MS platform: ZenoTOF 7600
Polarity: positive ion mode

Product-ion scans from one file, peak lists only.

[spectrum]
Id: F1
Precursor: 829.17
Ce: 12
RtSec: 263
M/Z  RA
275.1707  12
314.1945  10
359.2153  12
376.2185  22
412.2340  8
432.7519  14
447.2561  21
475.2705  7
497.2723  31
497.7740  15
506.4972  10
506.7477  14
507.0005  9
515.9366  18
516.2715  17
518.2943  14
524.2567  10
524.5041  10
545.3138  9
589.3286  17
607.7892  8
612.2974  8
637.0861  8
646.3204  9
680.3209  7
825.5134  13
829.1630  100

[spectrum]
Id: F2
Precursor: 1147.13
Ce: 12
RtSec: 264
M/Z  RA
275.1709  3
314.1937  3
359.2157  3
376.2181  9
432.7493  4
447.2559  6
474.2794  4
475.2682  3
484.7391  4
484.9904  3
497.2719  8
497.7737  4
515.9354  5
516.2710  5
518.2936  7
545.3165  5
575.3222  5
575.8242  3
589.3307  6
645.9849  6
646.3167  5
646.6541  4
707.8840  3
708.3793  3
773.4029  6
773.9055  4
809.3856  3
809.7188  3
830.9162  4
831.4163  3
874.4332  3
993.5384  4
1143.7537  3
1147.1356  100

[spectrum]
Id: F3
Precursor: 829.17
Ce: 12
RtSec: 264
M/Z  RA
275.1698  14
314.1943  10
359.2155  14
369.2121  9
376.2167  21
410.7442  9
432.7497  14
447.2552  19
472.2569  10
474.2788  11
484.7395  9
497.2715  35
497.7738  14
506.4969  14
506.7463  16
515.9371  9
516.2720  9
518.2928  15
524.5052  10
589.3296  20
607.5422  10
645.9859  11
717.4325  10
826.7165  20
827.5009  10
829.1610  100

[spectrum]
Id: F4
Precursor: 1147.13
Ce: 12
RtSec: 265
M/Z  RA
275.1702  3
314.1925  2
359.2157  3
376.2181  7
432.7505  3
447.2551  5
474.2792  3
475.2692  2
484.7389  3
497.2708  6
497.7734  4
515.9337  4
516.2698  3
518.2928  5
545.3160  3
575.3224  4
589.3295  6
607.5413  2
645.9843  5
646.3186  4
646.6533  3
707.8828  2
708.3829  3
773.4023  4
773.9030  3
809.3843  2
809.7185  3
830.9161  2
831.4178  3
993.5361  3
1143.2281  2
1143.7316  3
1147.1389  100

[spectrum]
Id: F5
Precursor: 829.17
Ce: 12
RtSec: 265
M/Z  RA
275.1706  13
359.2171  9
376.2191  23
411.8983  10
432.7505  11
447.2555  20
474.2794  12
475.2726  10
484.7383  9
497.2701  33
497.7740  15
506.7475  16
515.9362  16
516.2690  13
518.2930  17
524.2565  9
531.5164  13
545.3138  10
589.3315  19
607.5385  15
645.9861  13
829.1630  100

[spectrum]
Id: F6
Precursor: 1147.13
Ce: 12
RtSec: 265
M/Z  RA
275.1710  3
314.1953  2
359.2155  2
376.2188  7
432.7496  4
447.2554  5
474.2794  3
475.2694  3
484.7382  3
484.9893  2
497.2716  5
497.7742  3
515.9365  4
516.2718  3
518.2935  4
545.3186  4
575.3234  4
575.8223  2
589.3314  5
645.9855  4
646.3187  4
646.6526  3
675.3285  2
707.8841  2
708.3801  3
773.4027  4
773.9059  3
809.7214  2
830.9153  3
874.4348  2
954.4786  2
993.5422  3
1143.5262  2
1147.1429  100

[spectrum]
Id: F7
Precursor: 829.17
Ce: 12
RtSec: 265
M/Z  RA
275.1703  14
314.1949  11
359.2162  14
376.2185  28
432.7510  19
447.2561  18
472.2574  11
474.2784  10
475.2705  9
484.7382  11
497.2719  24
497.7735  18
506.4964  9
515.9382  14
516.2733  12
518.2930  15
524.2579  11
524.5112  9
545.3191  13
575.3232  11
589.3324  25
590.3336  11
829.1607  100

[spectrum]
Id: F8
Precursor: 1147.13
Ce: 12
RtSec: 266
M/Z  RA
275.1700  3
314.1948  3
359.2162  3
376.2188  9
432.7506  4
447.2550  5
474.2797  3
484.9893  3
497.2723  7
497.7747  4
515.9365  4
516.2714  4
518.2946  5
545.3160  4
575.3232  4
575.8238  3
589.3302  5
607.5425  3
645.9843  5
646.3174  5
707.8843  3
708.3805  3
773.4022  4
773.9048  4
809.3818  3
809.7177  3
830.9138  3
831.4149  3
993.5399  4
1143.6853  3
1147.1367  100

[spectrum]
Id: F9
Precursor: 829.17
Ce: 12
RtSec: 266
M/Z  RA
275.1715  11
314.1920  10
359.2163  10
376.2175  25
411.8991  11
432.7502  13
447.2550  16
474.2775  12
475.2671  10
484.9880  10
497.2726  32
497.7744  13
506.7485  13
515.9362  12
516.2701  12
518.2933  18
545.3175  15
575.3215  10
589.3298  28
607.2916  13
646.3220  13
773.4019  11
829.1600  100

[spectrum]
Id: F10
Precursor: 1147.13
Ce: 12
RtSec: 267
M/Z  RA
275.1705  4
314.1931  4
359.2159  3
376.2188  10
432.7512  4
447.2558  7
474.2785  4
475.2751  4
484.7390  4
484.9908  3
497.2724  7
497.7746  4
515.9367  4
516.2705  5
518.2932  6
545.3150  5
575.3231  5
589.3287  7
645.9844  6
646.3184  6
646.6526  3
707.8839  4
773.4017  5
773.9029  5
809.3856  3
830.9144  3
874.4341  3
954.4849  3
993.5399  3
1143.3518  3
1143.6949  5
1147.1373  100

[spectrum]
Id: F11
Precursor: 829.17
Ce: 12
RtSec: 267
M/Z  RA
275.1707  23
359.2138  25
376.2174  47
432.7505  31
447.2548  41
472.2560  22
474.2785  18
497.2704  57
497.7727  19
515.9344  26
516.2719  23
518.2925  28
545.3165  26
575.3214  18
589.3295  52
607.2898  18
607.5389  22
607.7925  19
646.3156  22
719.1348  18
774.4018  19
791.4670  38
809.7147  18
827.5111  23
829.1611  100

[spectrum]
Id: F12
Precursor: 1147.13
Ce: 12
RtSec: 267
M/Z  RA
275.1700  4
314.1938  4
359.2165  4
376.2186  11
432.7495  4
447.2555  7
474.2788  5
475.2681  4
484.7378  4
484.9903  3
497.2713  8
497.7746  5
515.9372  5
516.2703  5
518.2924  6
545.3174  5
575.3226  7
575.8250  3
589.3313  7
645.9849  6
646.3176  6
646.6519  3
707.8851  3
773.4001  5
773.9049  5
809.3861  4
809.7203  4
830.9144  4
831.4213  4
831.9149  3
993.5374  4
1147.1384  100

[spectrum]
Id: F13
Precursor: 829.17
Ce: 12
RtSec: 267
M/Z  RA
275.1706  39
314.1927  31
359.2160  36
376.2188  92
432.7510  48
447.2551  72
474.2791  40
484.9912  32
497.2710  100
497.7735  43
506.4971  32
515.9375  82
516.2710  47
518.2931  62
545.3158  38
589.3318  71
607.2922  38
607.5408  39
645.9852  35
646.3189  49
731.3359  32
827.4478  34

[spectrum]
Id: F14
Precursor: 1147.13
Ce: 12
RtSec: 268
M/Z  RA
275.1702  4
314.1933  4
359.2157  3
376.2189  10
432.7490  4
447.2552  6
474.2779  5
484.7400  4
497.2704  8
497.7722  4
515.9359  5
516.2699  4
518.2928  6
545.3164  5
575.3224  6
575.8246  4
589.3311  6
645.9834  6
646.3158  5
646.6513  4
707.8817  4
708.3848  3
773.4000  6
773.9031  6
809.3910  5
809.7192  4
830.9169  4
831.4138  4
993.5377  5
1147.1372  100

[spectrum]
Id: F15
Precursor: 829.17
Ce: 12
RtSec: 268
M/Z  RA
275.1701  44
359.2159  39
376.2170  86
432.7510  61
447.2549  77
474.2804  37
475.2712  36
484.7379  38
484.9905  34
497.2713  100
497.7753  52
506.7477  32
515.9370  58
516.2711  48
518.2929  57
545.3159  43
575.3248  36
589.3306  86
607.2905  34
607.5410  48
639.3512  32
645.9833  41
646.3188  39
773.4055  43
809.3878  35

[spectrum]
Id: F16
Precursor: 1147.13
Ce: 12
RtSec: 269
M/Z  RA
275.1696  5
376.2182  14
432.7489  5
447.2548  7
474.2793  7
497.2726  8
515.9360  5
518.2928  8
545.3152  7
575.3214  8
575.8222  6
589.3299  12
645.9830  5
646.3195  6
646.6517  5
707.8834  6
708.3803  5
717.4263  5
773.4026  9
773.9026  7
774.4041  4
809.3881  5
809.7173  7
810.0540  5
830.9137  6
968.9769  5
993.5359  8
1147.1385  100

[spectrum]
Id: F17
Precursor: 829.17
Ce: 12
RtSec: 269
M/Z  RA
275.1698  5
359.2151  5
376.2180  10
432.7511  6
447.2556  8
474.2785  5
484.7404  5
484.9898  4
497.2722  10
497.7746  6
506.7481  4
515.9371  7
516.2710  6
518.2925  5
545.3159  5
575.3220  4
589.3309  7
607.5428  5
607.7933  4
645.9844  5
646.3185  5
731.3321  4
773.4033  4
827.5483  4
829.1622  100

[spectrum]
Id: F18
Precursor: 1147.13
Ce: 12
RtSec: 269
M/Z  RA
275.1707  9
376.2187  22
447.2554  13
474.2792  10
497.2734  11
518.2936  16
545.3160  13
575.3225  18
575.8254  11
589.3316  18
645.9837  10
646.3167  10
707.8813  11
708.3800  9
717.4239  10
773.4011  19
773.9041  13
809.3856  15
809.7200  20
810.0536  13
830.9164  12
831.4160  10
874.4341  9
968.4733  9
974.4423  12
993.5372  13
994.5323  8
1147.1467  100

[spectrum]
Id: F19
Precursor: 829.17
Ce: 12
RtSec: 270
M/Z  RA
275.1704  44
314.1950  36
359.2169  45
376.2185  89
432.7513  61
447.2556  72
472.2573  37
474.2803  39
484.7404  45
484.9906  41
497.2728  100
497.7738  62
506.4980  39
506.7496  34
515.9380  69
516.2715  56
518.2936  52
545.3169  43
575.3216  41
589.3311  68
607.2903  50
607.5431  47
607.7919  39
645.9843  43
646.3209  50
731.3354  37
737.3443  35
773.4024  36
809.3870  42
826.2057  42
826.5366  37
826.6695  43
827.1507  35
827.4166  45
827.5630  36

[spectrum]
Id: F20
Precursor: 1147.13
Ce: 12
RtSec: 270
M/Z  RA
376.2181  29
447.2545  15
474.2785  14
518.2929  22
545.3160  17
575.3234  25
575.8247  14
589.3282  22
645.9840  12
707.8814  14
708.3806  12
717.4252  15
773.4013  27
773.9041  21
774.4031  12
809.3865  26
809.7186  31
810.0516  21
830.9158  17
831.4155  14
864.4963  12
874.9319  12
936.4259  14
968.4735  12
974.4412  15
974.7788  14
993.5387  23
1147.1420  100

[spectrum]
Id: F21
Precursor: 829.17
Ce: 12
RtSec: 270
M/Z  RA
275.1705  45
359.2166  44
376.2183  82
432.7508  56
447.2570  66
474.2806  39
484.7403  49
484.9912  49
497.2726  100
497.7744  57
506.5004  37
515.9379  65
516.2697  56
518.2928  53
545.3168  38
575.3233  39
589.3298  62
607.2917  55
607.5417  60
607.7927  41
645.9844  43
646.3185  45
702.5701  40
731.0770  38
737.3375  39
773.4023  39
809.3841  43
809.7209  42
826.1901  40
826.3801  71
826.4937  39
826.6320  43
826.7725  41
827.2477  69
827.4484  51
827.6335  55

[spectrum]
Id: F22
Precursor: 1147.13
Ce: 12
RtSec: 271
M/Z  RA
376.2183  55
447.2548  30
474.2782  25
518.2927  42
545.3167  35
575.3221  49
575.8234  29
589.3301  41
639.3527  23
707.8812  28
708.3798  25
717.4257  32
773.4020  57
773.9015  41
809.3848  57
809.7196  63
810.0537  41
810.3881  25
830.9146  33
831.4161  32
874.4322  23
936.0899  23
936.4288  29
968.4740  24
974.1081  27
974.4385  41
974.7745  29
993.5386  42
994.5390  31
1143.7574  23
1147.1389  100

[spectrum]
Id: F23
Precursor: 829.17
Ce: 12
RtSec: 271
M/Z  RA
275.1704  40
359.2172  38
376.2181  76
432.7504  46
447.2561  59
472.2585  35
484.7400  39
484.9909  37
497.2744  89
497.7735  51
506.4975  35
515.9380  62
516.2720  48
518.2939  45
545.3166  35
589.3311  60
607.2903  45
607.5425  48
645.9850  40
646.3190  43
702.5721  37
731.3335  33
809.7222  37
825.6015  33
826.3964  71
826.5040  57
826.6464  100
827.0591  33
827.1805  41
827.4785  51
827.6693  41

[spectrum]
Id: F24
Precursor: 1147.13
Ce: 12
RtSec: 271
M/Z  RA
376.2183  31
447.2560  17
474.2792  15
518.2935  23
545.3164  20
575.3225  28
575.8240  15
589.3299  22
707.8819  15
708.3789  15
717.4245  19
773.4011  31
773.9025  25
774.4078  14
809.3870  28
809.7190  37
810.0509  25
810.3868  13
830.9155  20
831.4182  16
874.4316  14
936.0940  13
936.4296  18
968.4722  14
974.1059  17
974.4416  17
974.7731  16
993.5375  24
994.5428  14
1147.1450  100

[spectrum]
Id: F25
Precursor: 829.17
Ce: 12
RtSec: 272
M/Z  RA
275.1711  40
359.2167  47
376.2184  86
432.7520  54
447.2572  62
474.2790  40
484.7404  52
484.9919  46
497.2733  100
497.7753  55
515.9380  70
516.2731  58
518.2938  54
545.3173  40
575.3217  37
589.3320  69
607.2899  55
607.5444  63
607.7922  39
645.9863  46
646.3178  47
702.5702  42
702.8234  37
731.3353  38
773.9073  38
795.8503  39
809.3884  43
809.7251  43
826.1969  38
826.4052  98
826.5581  79
826.6826  89
827.2820  41
827.5076  42
827.6049  47

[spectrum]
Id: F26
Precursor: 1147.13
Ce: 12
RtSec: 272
M/Z  RA
275.1707  40
376.2189  91
447.2572  44
518.2928  60
545.3171  55
575.3232  74
575.8256  48
589.3303  58
639.3525  38
645.9830  40
646.3204  38
707.8837  53
717.4265  50
773.4013  84
773.9052  68
809.3842  81
809.7197  100
810.0536  67
830.9164  54
831.4177  52
874.4312  40
936.4276  43
974.1083  45
974.4420  54
993.5388  73
1143.8007  80
1144.0220  45
1144.1215  48

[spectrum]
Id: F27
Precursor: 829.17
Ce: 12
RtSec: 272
M/Z  RA
275.1707  36
359.2169  40
376.2184  78
432.7504  48
447.2571  63
474.2805  37
484.7389  44
484.9907  42
497.2731  100
497.7752  55
515.9376  65
516.2714  57
518.2930  51
545.3164  37
575.3255  37
589.3310  66
607.2925  53
607.5434  53
607.7939  38
645.9824  41
646.3203  46
702.3199  36
702.5720  39
702.8234  35
737.3436  34
773.4040  38
809.3911  38
826.3543  34
826.4425  44
826.5334  49
826.7404  57
826.9196  41
827.2196  44
827.5762  46

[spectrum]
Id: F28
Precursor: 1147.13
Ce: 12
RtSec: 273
M/Z  RA
275.1701  13
376.2187  30
447.2556  17
474.2786  14
518.2933  21
545.3168  19
575.3224  25
575.8248  13
589.3304  23
639.3535  14
645.9831  12
646.3168  12
707.8798  13
708.3799  13
717.4261  18
773.4020  31
773.9021  22
809.3841  26
809.7184  30
810.0524  22
810.3871  13
830.9120  18
831.4165  15
968.4739  12
968.9760  13
974.4437  18
974.7753  17
993.5359  26
994.5415  13
1143.8446  12
1147.1451  100

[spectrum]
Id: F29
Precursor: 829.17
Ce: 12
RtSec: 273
M/Z  RA
359.2158  40
376.2188  88
432.7512  52
447.2564  67
474.2802  37
484.7396  52
484.9909  40
497.2726  100
497.7746  58
515.9384  64
516.2726  59
518.2937  54
545.3160  39
575.3227  38
589.3306  67
607.2949  51
607.5458  48
607.7934  42
614.7866  41
645.9848  45
646.3192  47
702.5729  40
737.3442  37
773.4001  41
773.9022  36
809.3871  40
809.7222  42
826.2753  37
826.4005  72
826.4901  47
826.5867  53
826.7627  35
826.8914  38
827.1808  52
827.6367  39

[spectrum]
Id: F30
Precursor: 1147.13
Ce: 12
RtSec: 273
M/Z  RA
275.1703  10
376.2186  28
447.2555  13
474.2790  10
518.2932  18
545.3161  14
575.3224  20
575.8235  12
589.3303  20
645.9838  10
646.3156  12
707.8820  13
708.3854  12
717.4261  16
773.4005  22
773.9033  19
774.4011  12
809.3839  22
809.7189  24
810.0526  18
830.9136  16
831.4186  11
864.4922  11
936.0948  11
936.4260  13
968.4721  12
968.9741  11
974.1074  11
974.4390  16
993.5400  18
994.5355  12
1147.1434  100

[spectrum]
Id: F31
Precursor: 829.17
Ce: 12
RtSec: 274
M/Z  RA
275.1708  38
359.2158  40
376.2182  90
432.7510  55
447.2566  72
474.2801  38
484.7403  51
484.9905  41
497.2726  100
497.7749  59
515.9381  66
516.2707  63
518.2937  58
545.3175  42
575.3241  37
589.3309  72
607.2922  54
607.5444  50
607.7937  37
645.9848  51
646.3192  41
737.3499  36
773.4005  41
773.9028  39
809.7322  45
826.3179  36
826.4114  54
826.5639  40
826.6360  44
827.4578  36

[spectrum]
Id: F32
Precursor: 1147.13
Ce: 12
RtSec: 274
M/Z  RA
275.1699  8
376.2186  18
447.2550  10
474.2783  8
518.2918  11
545.3152  10
575.3231  13
575.8229  8
589.3307  12
639.3542  7
646.3185  7
707.8821  9
717.4234  8
773.4040  14
773.9059  12
809.3837  13
809.7185  16
810.0531  11
810.3828  6
830.9142  8
831.4149  9
936.0920  7
936.4255  7
968.4709  7
974.1029  6
974.4420  8
974.7806  8
993.5361  12
994.5447  7
1147.1387  100

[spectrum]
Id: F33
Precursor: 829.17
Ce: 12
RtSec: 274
M/Z  RA
275.1702  1
359.2160  1
376.2184  3
432.7505  1
447.2560  2
472.2560  1
474.2791  1
484.7397  1
484.9901  1
497.2734  3
497.7742  2
506.4984  1
506.7504  1
515.9377  2
516.2723  2
518.2928  2
545.3171  1
575.3229  1
589.3311  2
607.2901  1
607.5421  2
607.7911  1
645.9854  1
646.3179  1
646.6506  1
737.3433  1
773.3990  1
809.3834  1
809.7247  1
826.3997  2
827.4437  2
829.1616  100

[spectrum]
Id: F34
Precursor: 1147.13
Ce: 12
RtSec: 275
M/Z  RA
275.1698  8
376.2188  19
447.2560  12
474.2785  9
497.2716  10
518.2954  13
545.3171  12
575.3223  14
575.8243  8
589.3311  13
645.9825  8
646.3189  8
707.8835  10
708.3817  7
717.4261  9
773.4002  15
773.9015  14
774.4050  8
809.3861  13
809.7168  13
810.0549  12
830.9159  12
831.4172  10
864.4909  8
974.1055  7
974.4434  9
993.5365  14
994.5412  7
1143.9735  7
1147.1416  100

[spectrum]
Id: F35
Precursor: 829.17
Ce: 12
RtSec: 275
M/Z  RA
275.1705  40
359.2171  41
376.2184  83
432.7512  53
447.2561  69
474.2793  39
484.7394  37
484.9907  37
497.2728  100
497.7742  52
506.7486  35
515.9380  69
516.2718  55
518.2937  56
545.3160  42
575.3228  43
589.3311  66
607.2927  41
607.5427  49
607.7939  35
645.9852  39
646.3210  41
773.4019  41
773.9011  36
809.3825  39
826.4030  63
826.6204  40
827.6211  57

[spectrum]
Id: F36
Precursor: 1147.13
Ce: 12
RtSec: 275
M/Z  RA
275.1701  6
376.2190  16
447.2557  9
474.2798  7
497.2715  8
518.2933  12
545.3163  8
575.3242  12
575.8254  6
589.3313  12
639.3519  7
645.9850  7
646.3165  6
707.8788  8
708.3837  6
717.4268  7
773.4054  14
773.9025  11
774.4010  6
809.3870  12
809.7216  12
810.0538  7
830.9149  9
831.4208  6
936.0865  6
936.4296  6
993.5373  10
994.5389  6
1143.2384  6
1143.9512  6
1147.1436  100

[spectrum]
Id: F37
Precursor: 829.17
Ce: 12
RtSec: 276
M/Z  RA
275.1707  4
359.2161  3
376.2181  8
432.7513  4
447.2567  6
472.2574  3
474.2804  3
475.2704  3
484.7386  3
484.9899  3
497.2734  8
497.7739  5
506.4996  3
515.9382  5
516.2719  5
518.2934  5
545.3152  3
575.3228  3
589.3306  6
607.2923  4
607.5413  4
607.7958  3
645.9850  4
646.3182  4
773.4050  3
809.3882  3
826.4384  3
827.6364  3
829.1622  100

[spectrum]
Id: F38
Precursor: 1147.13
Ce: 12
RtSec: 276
M/Z  RA
275.1701  6
376.2181  16
447.2566  8
474.2780  7
497.2729  8
515.9366  6
518.2928  10
545.3162  7
575.3245  9
575.8240  7
589.3285  11
639.3530  6
645.9857  6
646.3202  5
646.6551  6
707.8830  5
717.4266  7
773.4007  12
773.9030  8
809.3863  7
809.7212  10
810.0523  8
830.9149  7
831.4157  7
874.4285  6
968.9770  5
974.4389  6
993.5406  10
1143.5126  10
1143.9882  7
1145.5907  6
1147.1414  100

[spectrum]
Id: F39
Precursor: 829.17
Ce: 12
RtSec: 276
M/Z  RA
275.1707  40
359.2165  41
376.2174  90
432.7493  50
447.2554  68
474.2783  32
484.7388  36
484.9904  41
497.2722  100
497.7740  58
506.4978  33
506.7484  33
515.9376  76
516.2708  54
518.2944  58
545.3158  45
575.3245  43
589.3305  78
607.2893  43
607.5418  43
607.7939  38
645.9856  40
646.3176  44
702.5712  35
773.3961  43
773.9017  32
827.1948  36

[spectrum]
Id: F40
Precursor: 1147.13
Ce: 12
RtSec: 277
M/Z  RA
275.1702  6
376.2184  11
432.7494  5
447.2563  9
474.2808  7
497.2709  9
518.2936  10
545.3150  8
575.3198  10
575.8256  7
589.3311  11
645.9841  5
646.3185  5
707.8816  5
717.4250  6
773.4024  11
773.9031  10
774.4058  5
809.3845  7
809.7202  10
810.0487  6
830.9152  7
831.4182  5
864.4944  5
874.4371  5
917.9511  5
974.7689  5
993.5364  9
1143.2034  6
1147.1461  100
